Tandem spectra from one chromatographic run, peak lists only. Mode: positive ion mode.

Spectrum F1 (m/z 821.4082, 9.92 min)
146.981 0.19
156.139 0.04
157.081 0.09
158.090 0.04
158.157 0.05
184.070 0.06
216.919 0.06
226.952 0.04
549.474 0.04
551.517 0.06
569.444 0.04
588.527 0.10
638.563 0.07
639.544 0.05
639.589 0.05
685.250 0.06
685.311 0.06
685.439 1.00
686.349 0.08
686.436 0.38
687.431 0.13
688.464 0.03
693.458 0.04
752.371 0.03
752.533 0.04
756.560 0.05
763.579 0.04
764.539 0.04

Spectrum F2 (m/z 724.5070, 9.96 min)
588.528 0.64
589.535 0.25
590.538 0.05
685.240 0.02
685.432 1.00
686.439 0.32
687.439 0.07

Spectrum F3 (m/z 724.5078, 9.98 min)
588.528 0.70
589.424 0.03
589.534 0.32
590.482 0.02
590.537 0.07
685.293 0.05
685.433 1.00
686.313 0.03
686.432 0.32
687.438 0.05

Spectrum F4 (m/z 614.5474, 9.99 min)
158.957 0.06
216.920 0.14
256.240 0.04
333.186 0.05
341.210 0.05
612.564 0.05
614.540 1.00

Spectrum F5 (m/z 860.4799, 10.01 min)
135.006 0.07
146.972 0.08
146.985 0.09
158.967 0.36
181.115 0.07
184.070 0.07
199.138 0.15
200.955 0.04
216.923 0.05
226.951 1.00
247.204 0.05
284.022 0.05
285.018 0.04
294.936 0.17
355.074 0.05
362.918 0.06
577.505 0.04
588.505 0.14
588.531 0.18
589.536 0.07
611.507 0.05
613.517 0.05
655.551 0.05
666.482 0.05
677.524 0.06
737.513 0.07
784.542 0.05
790.508 0.05

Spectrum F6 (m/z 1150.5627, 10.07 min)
146.979 0.19
216.926 0.11
352.904 0.06
404.914 0.07
423.168 0.06
430.929 0.06
478.839 0.09
561.627 0.06
614.564 0.06
615.957 0.06
627.491 0.08
627.543 0.08
628.525 0.06
666.772 0.08
751.530 0.34
752.508 0.06
753.503 0.08
784.561 0.14
784.610 0.12
808.645 0.07
810.474 0.11
810.599 1.00
811.608 0.76
812.601 0.36
878.596 0.27
879.582 0.09
946.572 0.08
947.616 0.06

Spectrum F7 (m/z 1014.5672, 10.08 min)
146.981 0.39
158.963 0.03
206.055 0.04
226.953 0.14
352.892 0.04
467.249 0.04
470.910 0.03
605.542 0.05
605.569 0.07
606.546 0.04
627.374 0.04
627.527 0.15
628.549 0.08
629.547 0.04
751.530 0.23
752.491 0.13
752.535 0.15
753.533 0.04
786.592 0.04
810.431 0.06
810.604 1.00
811.280 0.04
811.596 0.60
812.494 0.04
812.562 0.09
812.618 0.12
813.610 0.06
878.586 0.09

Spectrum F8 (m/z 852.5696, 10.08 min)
95.090 0.10
146.982 1.00
158.967 0.09
164.995 0.09
216.919 0.12
226.957 0.18
270.975 0.12
577.459 0.06
578.517 0.14
579.530 0.15
588.535 0.08
599.500 0.17
601.527 0.21
602.518 0.16
723.481 0.09
724.400 0.06
724.524 0.07
725.507 0.28
726.501 0.09
782.561 0.32
783.562 0.10
784.576 0.61
785.556 0.23
785.592 0.25
796.542 0.07
810.589 0.06
848.664 0.09
849.678 0.06

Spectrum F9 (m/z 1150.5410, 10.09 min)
146.983 0.10
226.955 0.09
352.910 0.06
412.841 0.04
420.868 0.04
479.949 0.04
540.906 0.06
627.502 0.07
627.534 0.08
751.427 0.05
751.508 0.16
752.565 0.07
753.509 0.06
754.480 0.04
782.579 0.05
783.551 0.05
784.589 0.09
785.585 0.06
808.586 0.05
810.609 1.00
811.607 0.56
812.508 0.05
812.588 0.09
832.396 0.04
878.540 0.06
878.594 0.13
879.595 0.09
947.544 0.04

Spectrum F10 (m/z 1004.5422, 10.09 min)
134.999 0.05
146.982 0.40
200.933 0.07
216.929 0.09
218.918 0.07
226.954 0.40
310.061 0.06
412.848 0.05
430.909 0.06
495.995 0.05
605.551 0.09
627.533 0.14
628.532 0.05
751.476 0.12
751.521 0.28
752.533 0.15
782.576 0.05
784.596 0.07
796.578 0.07
797.598 0.08
809.576 0.07
810.598 1.00
811.489 0.08
811.576 0.35
811.604 0.38
812.602 0.15
813.611 0.06
868.535 0.10

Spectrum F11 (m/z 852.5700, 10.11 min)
146.981 1.00
216.921 0.14
226.893 0.08
226.949 0.24
244.980 0.08
270.986 0.08
362.935 0.08
577.532 0.08
579.523 0.20
580.541 0.09
599.498 0.13
600.506 0.09
601.419 0.11
601.515 0.22
602.508 0.08
627.528 0.09
723.476 0.11
724.504 0.13
725.459 0.22
725.503 0.40
726.516 0.26
782.516 0.18
782.568 0.30
783.577 0.22
784.566 0.62
785.585 0.31
796.572 0.08
849.636 0.16

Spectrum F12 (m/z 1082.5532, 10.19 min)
146.985 0.09
216.917 0.09
226.951 0.23
243.945 0.04
498.900 0.05
590.499 0.05
605.560 0.07
606.562 0.04
627.533 0.13
628.506 0.05
628.548 0.10
751.338 0.03
751.534 0.29
752.522 0.14
753.551 0.03
757.557 0.04
784.563 0.04
784.595 0.06
796.596 0.03
808.578 0.04
809.589 0.03
810.365 0.05
810.433 0.13
810.596 1.00
811.604 0.59
812.538 0.04
812.611 0.16
878.545 0.11

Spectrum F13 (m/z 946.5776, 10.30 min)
146.981 0.46
164.997 0.04
226.954 0.15
227.953 0.04
265.244 0.04
270.980 0.06
294.935 0.07
406.949 0.06
430.919 0.03
605.453 0.03
605.506 0.07
605.549 0.15
606.537 0.05
606.575 0.05
627.418 0.04
627.459 0.06
627.532 0.25
628.537 0.17
629.532 0.05
751.387 0.04
751.530 0.47
752.528 0.31
753.535 0.06
784.563 0.04
810.601 1.00
811.602 0.65
812.605 0.11
814.620 0.03

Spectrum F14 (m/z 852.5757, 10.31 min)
111.114 0.07
146.981 1.00
158.961 0.07
164.985 0.06
216.926 0.19
226.951 0.23
362.933 0.06
577.527 0.10
578.535 0.10
579.514 0.19
580.534 0.09
599.505 0.16
600.463 0.07
600.511 0.09
601.441 0.08
601.510 0.20
602.528 0.13
723.451 0.23
725.512 0.34
726.514 0.19
782.557 0.28
783.569 0.16
784.466 0.07
784.518 0.12
784.586 0.48
785.548 0.19
810.608 0.06
850.555 0.06

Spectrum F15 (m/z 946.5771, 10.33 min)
146.980 0.49
158.964 0.02
200.951 0.03
226.950 0.17
247.245 0.02
270.976 0.05
336.920 0.02
467.248 0.04
605.552 0.09
606.559 0.03
627.358 0.03
627.537 0.31
628.528 0.09
629.542 0.05
751.521 0.30
752.408 0.02
752.529 0.16
753.515 0.05
753.570 0.03
754.509 0.03
808.587 0.02
809.611 0.03
810.399 0.03
810.442 0.06
810.597 1.00
811.423 0.05
811.601 0.40
812.599 0.14

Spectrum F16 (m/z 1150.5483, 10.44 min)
146.983 0.11
184.067 0.07
226.949 0.10
294.940 0.05
352.906 0.07
362.928 0.07
430.908 0.07
498.893 0.06
605.558 0.05
627.504 0.09
627.546 0.14
751.448 0.08
751.532 0.15
752.479 0.05
784.596 0.09
785.570 0.06
796.560 0.05
802.552 0.05
810.610 1.00
811.424 0.06
811.474 0.08
811.598 0.45
812.615 0.18
834.609 0.05
878.498 0.06
878.571 0.18
878.625 0.15
879.582 0.12

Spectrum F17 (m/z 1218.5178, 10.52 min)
146.987 0.07
158.964 0.07
226.955 0.12
239.092 0.05
270.973 0.06
362.913 0.08
430.903 0.07
474.946 0.07
617.565 0.06
627.429 0.06
627.518 0.07
640.805 0.06
744.863 0.06
751.523 0.16
752.516 0.08
752.575 0.06
777.832 0.06
782.585 0.07
784.570 0.11
810.299 0.06
810.505 0.14
810.598 1.00
811.596 0.50
812.620 0.12
823.573 0.06
853.588 0.06
878.607 0.20
879.572 0.10

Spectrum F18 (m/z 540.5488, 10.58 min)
134.018 0.06
135.001 0.45
158.959 0.04
170.982 0.05
200.953 0.37
202.993 0.07
226.941 0.06
226.959 0.07
266.942 0.05
270.945 0.05
270.979 0.14
321.086 0.04
336.925 0.06
405.189 0.05
538.532 0.25
540.548 1.00

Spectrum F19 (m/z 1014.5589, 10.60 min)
146.982 0.35
158.962 0.06
226.949 0.11
270.972 0.08
294.935 0.04
352.897 0.04
605.544 0.08
608.888 0.03
627.533 0.15
628.499 0.07
628.535 0.07
751.525 0.35
752.461 0.06
752.526 0.13
810.333 0.03
810.404 0.06
810.599 1.00
811.416 0.05
811.477 0.08
811.603 0.66
812.414 0.04
812.545 0.06
812.606 0.19
813.589 0.04
878.555 0.06
878.588 0.07
879.593 0.03
880.611 0.04

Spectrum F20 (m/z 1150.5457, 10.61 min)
146.966 0.07
158.960 0.05
184.066 0.05
216.924 0.08
226.954 0.24
270.966 0.05
336.923 0.05
352.884 0.06
352.908 0.07
362.923 0.08
406.945 0.06
420.887 0.14
430.908 0.05
627.524 0.09
628.532 0.05
751.525 0.24
752.531 0.07
782.569 0.06
784.589 0.07
810.490 0.12
810.596 1.00
811.469 0.06
811.584 0.36
811.615 0.33
812.615 0.15
878.598 0.14
879.557 0.11
880.583 0.08

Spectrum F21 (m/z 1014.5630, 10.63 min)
146.979 0.25
158.971 0.05
216.926 0.07
218.889 0.04
226.948 0.22
294.936 0.07
345.037 0.04
362.924 0.07
406.950 0.04
430.908 0.06
467.245 0.05
605.548 0.08
607.559 0.04
616.571 0.06
627.522 0.33
628.499 0.05
628.532 0.05
751.382 0.04
751.526 0.33
752.517 0.16
753.492 0.04
810.457 0.12
810.593 1.00
811.427 0.06
811.604 0.52
812.588 0.11
813.595 0.07
878.572 0.09

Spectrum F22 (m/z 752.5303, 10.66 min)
146.939 0.03
146.979 0.07
158.967 0.03
164.992 0.03
184.072 0.11
226.956 0.06
551.482 0.02
569.422 0.02
569.471 0.03
570.461 0.03
573.435 0.02
616.395 0.03
616.560 1.00
617.448 0.03
617.558 0.30
618.509 0.05
618.568 0.09
709.276 0.03
709.370 0.14
710.355 0.07
711.315 0.03
711.375 0.09
712.377 0.03
713.369 0.02

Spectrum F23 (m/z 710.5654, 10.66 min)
158.961 0.05
200.961 0.05
226.939 0.10
226.957 0.09
616.936 0.05
642.585 1.00
643.442 0.07
643.586 0.68
644.533 0.07
644.584 0.15
646.609 0.05

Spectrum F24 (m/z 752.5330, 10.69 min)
146.982 0.13
158.974 0.06
184.069 0.13
218.922 0.03
219.211 0.04
226.953 0.12
547.464 0.07
548.475 0.04
568.473 0.03
569.452 0.07
573.464 0.05
616.442 0.07
616.563 1.00
617.443 0.05
617.559 0.35
618.571 0.12
693.442 0.05
694.352 0.04
704.543 0.04
709.255 0.06
709.377 0.70
710.382 0.50
711.196 0.04
711.308 0.14
711.374 0.63
712.380 0.17
713.365 0.04
752.524 0.06

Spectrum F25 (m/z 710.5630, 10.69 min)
135.003 0.06
158.966 0.06
200.947 0.04
343.194 0.04
436.938 0.05
642.498 0.21
642.573 1.00
643.455 0.07
643.511 0.06
643.578 0.38
644.578 0.14

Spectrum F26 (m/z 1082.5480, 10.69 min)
146.939 0.05
146.980 0.15
164.991 0.03
216.928 0.08
226.951 0.16
294.932 0.05
336.952 0.04
352.902 0.05
406.932 0.03
430.926 0.05
529.257 0.03
542.920 0.04
627.521 0.12
628.535 0.03
751.519 0.18
752.507 0.09
753.525 0.04
784.576 0.03
796.550 0.03
810.444 0.08
810.604 1.00
811.605 0.35
812.471 0.03
812.595 0.19
878.527 0.05
878.578 0.03
879.587 0.07
946.580 0.04

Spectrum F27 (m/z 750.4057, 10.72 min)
146.977 0.12
156.994 0.04
164.958 0.04
176.073 0.03
184.074 0.21
226.952 0.14
270.958 0.05
270.986 0.05
363.116 0.03
547.493 0.04
568.508 0.03
569.449 0.09
616.559 0.51
617.554 0.18
653.284 0.04
693.344 0.03
693.393 0.03
693.455 0.04
694.305 0.03
694.456 0.03
709.383 1.00
710.265 0.03
710.378 0.54
711.300 0.07
711.383 0.65
712.296 0.05
712.376 0.30
713.381 0.07

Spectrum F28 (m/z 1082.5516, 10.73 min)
146.982 0.18
216.923 0.06
226.952 0.25
270.951 0.04
294.919 0.05
362.916 0.04
605.497 0.04
627.541 0.10
628.500 0.04
629.525 0.07
642.579 0.06
668.594 0.06
751.405 0.04
751.524 0.23
752.535 0.15
784.523 0.05
784.599 0.04
785.581 0.04
810.416 0.05
810.493 0.11
810.606 1.00
811.451 0.04
811.498 0.06
811.610 0.62
812.571 0.12
812.613 0.12
878.565 0.07
879.568 0.04

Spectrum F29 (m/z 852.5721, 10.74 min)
146.981 1.00
147.992 0.06
226.954 0.24
239.990 0.06
312.044 0.08
362.924 0.07
478.336 0.08
526.319 0.10
577.515 0.11
578.517 0.08
579.514 0.13
580.533 0.07
599.496 0.14
600.511 0.16
601.527 0.27
602.485 0.13
602.519 0.14
723.489 0.17
724.525 0.08
725.505 0.48
726.478 0.09
726.517 0.16
782.471 0.07
782.568 0.21
783.557 0.10
784.449 0.07
784.594 0.73
785.589 0.36

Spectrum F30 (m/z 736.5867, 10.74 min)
135.001 0.08
158.962 0.10
176.073 0.06
184.076 0.81
185.081 0.13
200.951 0.07
226.952 0.31
326.947 0.06
668.481 0.08
668.601 1.00
669.497 0.06
669.597 0.38
670.605 0.09
673.515 0.08
691.481 0.07

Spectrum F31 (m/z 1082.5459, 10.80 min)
135.004 0.04
146.979 0.19
158.957 0.03
226.950 0.06
270.982 0.03
430.900 0.05
508.878 0.03
605.567 0.03
606.557 0.04
627.529 0.10
628.538 0.04
678.872 0.03
751.359 0.03
751.463 0.07
751.522 0.19
752.459 0.05
752.521 0.06
778.118 0.03
784.549 0.03
785.602 0.04
810.316 0.03
810.390 0.05
810.596 1.00
811.600 0.43
812.424 0.03
812.595 0.11
878.580 0.06
880.523 0.03

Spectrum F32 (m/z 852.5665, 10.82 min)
146.936 0.05
146.981 1.00
158.970 0.06
164.991 0.08
221.219 0.05
226.951 0.26
267.280 0.05
478.334 0.08
577.446 0.07
577.510 0.06
578.489 0.05
579.517 0.07
580.532 0.09
599.450 0.08
599.493 0.18
601.441 0.05
601.497 0.10
602.482 0.07
723.492 0.14
725.511 0.28
726.498 0.09
782.567 0.19
783.532 0.10
783.571 0.13
784.585 0.46
785.571 0.21
785.598 0.27
786.602 0.06

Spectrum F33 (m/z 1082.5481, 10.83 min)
146.980 0.16
158.965 0.03
226.953 0.13
270.970 0.06
362.933 0.04
472.877 0.03
608.888 0.03
627.504 0.04
627.529 0.06
628.512 0.07
751.438 0.05
751.518 0.21
752.517 0.08
753.509 0.05
784.521 0.03
784.588 0.04
785.583 0.03
809.641 0.03
810.443 0.11
810.598 1.00
811.403 0.06
811.605 0.42
812.514 0.06
812.586 0.11
813.635 0.05
814.866 0.03
878.575 0.08
879.593 0.06

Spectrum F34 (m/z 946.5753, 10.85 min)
146.947 0.03
146.981 0.43
158.962 0.04
164.992 0.05
226.949 0.12
362.926 0.04
467.236 0.04
605.562 0.08
606.533 0.06
607.552 0.04
625.525 0.04
627.532 0.21
628.540 0.18
629.513 0.04
751.332 0.03
751.526 0.46
752.433 0.04
752.525 0.20
753.536 0.04
810.331 0.04
810.392 0.06
810.490 0.15
810.598 1.00
811.456 0.04
811.604 0.56
812.607 0.13
813.590 0.04
879.565 0.03

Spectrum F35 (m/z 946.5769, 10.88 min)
146.944 0.05
146.980 0.64
216.921 0.03
226.948 0.06
270.976 0.06
336.920 0.05
406.936 0.03
526.314 0.03
605.532 0.09
606.556 0.11
625.524 0.03
627.532 0.25
628.533 0.27
629.542 0.06
751.390 0.04
751.522 0.34
752.521 0.19
753.461 0.05
753.521 0.05
782.552 0.03
808.623 0.03
810.595 1.00
811.447 0.03
811.598 0.44
812.485 0.03
812.530 0.05
812.620 0.11
879.554 0.03

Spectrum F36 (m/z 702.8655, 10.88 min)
135.000 0.05
158.936 0.03
158.965 0.31
162.047 0.04
184.073 0.26
200.946 0.05
226.894 0.05
226.950 1.00
294.920 0.08
323.011 0.03
362.928 0.09

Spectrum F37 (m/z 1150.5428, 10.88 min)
146.985 0.09
158.960 0.04
226.948 0.09
266.256 0.04
362.919 0.07
363.950 0.04
430.911 0.05
541.117 0.05
542.117 0.05
605.521 0.04
627.539 0.04
628.261 0.04
628.512 0.04
725.546 0.04
751.533 0.12
752.505 0.06
752.550 0.05
783.575 0.04
784.602 0.10
810.411 0.10
810.596 1.00
811.598 0.42
812.545 0.06
812.603 0.16
878.419 0.06
878.572 0.25
879.587 0.08
882.585 0.04

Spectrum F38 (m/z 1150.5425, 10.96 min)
146.981 0.11
147.995 0.04
164.924 0.05
216.927 0.08
226.947 0.05
362.935 0.05
430.911 0.05
471.928 0.05
472.871 0.04
542.930 0.05
629.513 0.05
662.594 0.05
751.401 0.04
751.540 0.15
752.526 0.10
754.545 0.06
756.549 0.05
784.550 0.06
797.570 0.05
808.597 0.05
810.441 0.05
810.598 1.00
811.521 0.18
811.604 0.55
812.589 0.11
878.438 0.06
878.582 0.14
879.588 0.06

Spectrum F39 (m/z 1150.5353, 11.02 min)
146.978 0.11
226.940 0.10
308.953 0.05
400.202 0.05
406.959 0.05
416.973 0.06
420.880 0.07
627.495 0.05
751.527 0.20
752.495 0.05
753.537 0.04
755.476 0.05
784.588 0.10
785.600 0.05
810.402 0.05
810.473 0.10
810.599 1.00
811.607 0.55
812.173 0.05
812.612 0.20
878.594 0.14
879.547 0.07
879.616 0.06

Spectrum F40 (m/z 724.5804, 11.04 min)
95.073 0.03
146.982 0.05
219.005 0.03
226.950 0.13
270.966 0.03
455.014 0.04
542.480 0.05
656.390 0.03
656.449 0.04
656.595 1.00
657.600 0.38
658.606 0.16
660.592 0.08
685.339 0.04
685.436 0.13
686.420 0.11
722.619 0.03
724.581 0.04

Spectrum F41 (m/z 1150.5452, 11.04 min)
146.989 0.09
226.949 0.25
362.924 0.10
430.916 0.05
610.881 0.06
627.535 0.07
697.451 0.05
723.441 0.05
725.519 0.05
751.470 0.05
751.517 0.08
752.529 0.10
753.522 0.08
784.601 0.06
785.587 0.06
810.371 0.05
810.603 1.00
811.536 0.12
811.602 0.65
812.487 0.09
812.603 0.15
813.588 0.04
878.606 0.18
879.531 0.05
879.594 0.08
946.589 0.05

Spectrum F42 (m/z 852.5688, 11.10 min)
135.000 0.05
146.981 1.00
164.991 0.08
194.038 0.05
216.926 0.06
226.950 0.28
336.928 0.05
362.926 0.07
577.490 0.08
579.526 0.13
599.469 0.09
599.506 0.18
601.516 0.18
628.515 0.06
723.490 0.11
725.427 0.08
725.509 0.35
726.507 0.16
751.509 0.06
782.580 0.16
783.521 0.06
783.578 0.13
784.331 0.07
784.563 0.39
785.434 0.05
785.596 0.28
786.591 0.10
850.669 0.09

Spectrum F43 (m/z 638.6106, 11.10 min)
111.126 0.04
134.999 0.05
158.960 0.06
226.954 0.21
250.253 0.05
254.253 0.05
256.928 0.04
283.260 0.99
284.204 0.04
284.265 0.34
298.030 0.04
311.194 0.05
311.289 1.00
312.304 0.21
324.979 0.04
362.912 0.05
367.114 0.05
638.616 0.14

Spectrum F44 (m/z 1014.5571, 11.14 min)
146.982 0.28
147.989 0.04
216.925 0.04
226.949 0.06
270.969 0.05
336.921 0.04
352.909 0.03
362.926 0.04
406.948 0.04
605.529 0.08
606.496 0.03
608.861 0.03
627.425 0.03
627.530 0.14
628.536 0.07
629.535 0.04
751.426 0.03
751.514 0.27
752.533 0.14
753.547 0.04
808.576 0.04
810.462 0.10
810.600 1.00
811.605 0.42
812.615 0.16
813.588 0.05
878.588 0.04
879.602 0.04

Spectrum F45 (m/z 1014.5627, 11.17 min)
146.981 0.23
226.952 0.19
260.957 0.03
270.950 0.03
270.981 0.06
271.966 0.03
294.931 0.03
406.948 0.03
430.899 0.03
498.901 0.03
605.521 0.05
627.451 0.03
627.539 0.14
628.536 0.07
629.542 0.03
751.525 0.25
752.526 0.10
808.592 0.06
809.656 0.03
810.421 0.05
810.594 1.00
811.594 0.41
812.508 0.03
812.591 0.09
878.561 0.03
878.618 0.03
879.573 0.04
879.618 0.03

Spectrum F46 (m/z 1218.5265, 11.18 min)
146.987 0.05
158.971 0.06
226.951 0.06
270.977 0.09
430.915 0.08
470.004 0.05
474.909 0.09
498.854 0.06
627.517 0.08
751.442 0.07
751.524 0.19
752.447 0.07
752.513 0.08
773.804 0.05
782.535 0.07
784.574 0.06
796.600 0.08
808.591 0.07
810.595 1.00
811.596 0.46
812.605 0.07
813.618 0.06
876.593 0.06
878.582 0.18
879.599 0.10
946.523 0.07
1014.556 0.07
1082.557 0.06

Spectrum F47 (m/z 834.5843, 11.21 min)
119.089 0.11
126.051 0.08
134.995 0.07
146.983 0.64
147.988 0.06
158.963 0.11
164.920 0.06
184.064 0.09
226.914 0.13
226.949 1.00
270.984 0.12
312.038 0.09
362.934 0.20
430.911 0.11
550.226 0.06
629.530 0.08
630.531 0.08
649.416 0.07
649.542 0.07
651.529 0.26
652.526 0.09
653.546 0.11
751.545 0.07
775.529 0.11
776.527 0.12
777.532 0.09
778.541 0.07
834.589 0.11

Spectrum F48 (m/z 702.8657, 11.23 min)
158.964 0.22
184.076 0.07
185.069 0.02
226.952 1.00
227.011 0.02
227.953 0.03
294.937 0.06
362.923 0.12

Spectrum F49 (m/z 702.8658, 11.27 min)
104.992 0.02
158.963 0.19
182.129 0.02
184.046 0.04
184.071 0.11
226.887 0.02
226.950 1.00
227.955 0.02
294.866 0.02
294.935 0.08
362.919 0.07
699.625 0.02
700.638 0.02

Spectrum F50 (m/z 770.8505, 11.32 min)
124.996 0.02
134.991 0.02
146.958 0.02
146.979 0.04
158.968 0.18
176.062 0.02
184.074 0.33
226.949 1.00
227.955 0.03
294.932 0.08
362.925 0.14
363.938 0.04
399.223 0.02
430.904 0.05
432.965 0.03
709.481 0.02
711.494 0.04
712.485 0.02
767.609 0.02

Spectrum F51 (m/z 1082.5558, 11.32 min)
226.945 0.08
362.928 0.06
430.909 0.04
474.934 0.07
541.938 0.04
751.530 0.06
752.546 0.04
784.588 0.06
796.590 0.03
808.581 0.07
810.379 0.05
810.485 0.13
810.590 1.00
811.443 0.04
811.547 0.19
811.598 0.60
812.549 0.07
812.611 0.20
813.596 0.03
814.859 0.03
878.595 0.22
879.526 0.03
879.605 0.18
880.575 0.05
880.609 0.07
946.503 0.06
946.582 0.10
947.566 0.05

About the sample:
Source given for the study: animalia
Instrument: maXis
Preparation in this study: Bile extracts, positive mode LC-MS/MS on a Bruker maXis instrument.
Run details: material: bile; method: positive mode LC-MS/MS, maXis
Dataset: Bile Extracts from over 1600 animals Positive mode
